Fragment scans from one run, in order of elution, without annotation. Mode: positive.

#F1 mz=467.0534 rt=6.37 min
> 134.0963 <100>
> 219.0941 <77>
> 246.9688 <60>
> 182.9964 <41>
> 208.9946 <40>
> 180.9995 <40>
> 145.0234 <38>
> 244.9705 <34>
> 188.0517 <29>
> 465.0564 <25>
> 220.0965 <25>
> 173.0150 <18>
> 248.9629 <17>
> 210.9944 <16>

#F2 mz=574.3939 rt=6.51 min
> 574.3939 <100>
> 233.1898 <12>
> 165.0925 <10>
> 471.3368 <9>
> 359.2080 <8>
> 121.0640 <8>
> 133.0843 <7>
> 277.2180 <6>
> 234.1973 <6>
> 147.0854 <5>
> 472.3296 <5>

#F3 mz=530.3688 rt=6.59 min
> 530.3691 <100>
> 315.1816 <40>
> 121.0648 <26>
> 427.3047 <25>
> 233.1901 <15>
> 428.3074 <14>
> 133.0850 <14>
> 165.0930 <12>
> 234.1960 <7>
> 177.1081 <7>
> 316.1815 <7>
> 147.0818 <6>
> 149.0976 <5>
> 172.1031 <5>

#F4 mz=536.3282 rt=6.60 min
> 536.3267 <100>
> 197.0786 <9>
> 257.0963 <8>
> 213.0742 <8>
> 169.0460 <8>
> 449.2897 <7>
> 285.1321 <6>
> 423.1970 <5>

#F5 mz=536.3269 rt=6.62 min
> 536.3257 <100>
> 534.3213 <16>
> 197.0798 <11>

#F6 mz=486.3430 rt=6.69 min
> 486.3434 <100>
> 271.1549 <68>
> 383.2807 <56>
> 121.0631 <34>
> 272.1564 <18>
> 165.0911 <18>
> 384.2821 <18>
> 172.0957 <14>
> 104.0693 <10>
> 233.1871 <9>
> 385.2818 <7>
> 147.0793 <6>
> 277.0975 <5>
> 254.1063 <5>

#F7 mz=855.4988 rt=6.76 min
> 855.4990 <100>
> 853.4586 <6>
> 612.3607 <6>
> 217.1106 <5>
> 827.5015 <5>
> 244.1331 <5>

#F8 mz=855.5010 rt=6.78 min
> 855.5015 <100>
> 827.4971 <3>
> 853.4510 <2>
> 853.5377 <1>
> 729.4105 <1>

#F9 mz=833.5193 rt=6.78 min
> 244.1344 <100>
> 833.5172 <38>
> 245.1342 <20>
> 134.0970 <13>
> 100.1136 <9>
> 128.1063 <9>
> 262.1444 <8>
> 156.1031 <6>
> 344.2532 <6>
> 199.1443 <5>
> 275.1792 <4>
> 171.1498 <4>
> 345.2537 <4>
> 318.1707 <4>

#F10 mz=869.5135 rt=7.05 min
> 869.5156 <100>
> 841.5165 <4>
> 135.0854 <3>

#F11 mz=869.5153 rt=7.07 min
> 869.5175 <100>
> 742.4246 <1>
> 841.5118 <1>
> 770.4190 <1>
> 366.2325 <1>
> 135.0773 <1>

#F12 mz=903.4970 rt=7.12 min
> 903.5005 <100>

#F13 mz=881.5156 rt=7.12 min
> 244.1331 <100>
> 881.5196 <44>
> 245.1353 <19>
> 134.0976 <14>
> 171.1482 <13>
> 100.1125 <10>
> 262.1414 <9>
> 247.1820 <6>
> 309.1536 <6>
> 344.2469 <5>
> 246.1364 <5>
> 318.1691 <5>

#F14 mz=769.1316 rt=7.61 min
> 396.0600 <100>
> 397.0613 <28>
> 398.0609 <15>
> 399.0628 <3>

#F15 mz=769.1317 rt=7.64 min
> 396.0595 <100>
> 397.0627 <35>
> 398.0598 <22>
> 361.2353 <4>

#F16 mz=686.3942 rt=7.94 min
> 686.3912 <100>
> 149.0586 <10>
> 684.3601 <9>

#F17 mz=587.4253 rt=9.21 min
> 531.2394 <100>
> 559.2363 <68>
> 515.2417 <55>
> 485.2342 <39>
> 504.2618 <36>
> 459.2141 <32>
> 486.2058 <31>
> 476.2462 <28>
> 541.2224 <27>
> 503.2463 <25>
> 513.2271 <22>
> 476.2076 <21>
> 587.4316 <19>
> 500.2209 <18>

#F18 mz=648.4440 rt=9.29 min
> 648.4435 <100>
> 200.1607 <5>
> 151.1324 <4>
> 326.1920 <3>

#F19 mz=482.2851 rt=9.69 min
> 482.2835 <100>
> 105.0692 <42>
> 362.1892 <27>
> 378.2201 <22>
> 284.1458 <15>
> 377.2127 <13>
> 379.2234 <12>
> 103.0522 <7>
> 106.0724 <6>
> 301.1752 <5>
> 363.1927 <4>
> 285.1458 <3>
> 376.2011 <3>
> 180.0796 <3>

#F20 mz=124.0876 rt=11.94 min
> 124.0876 <100>
> 107.0593 <5>

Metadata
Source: Cyanobacteria
MS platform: maXis
Study: Cyanobacteria Plate 32 33 34
Keywords: cyanobacterial extracts
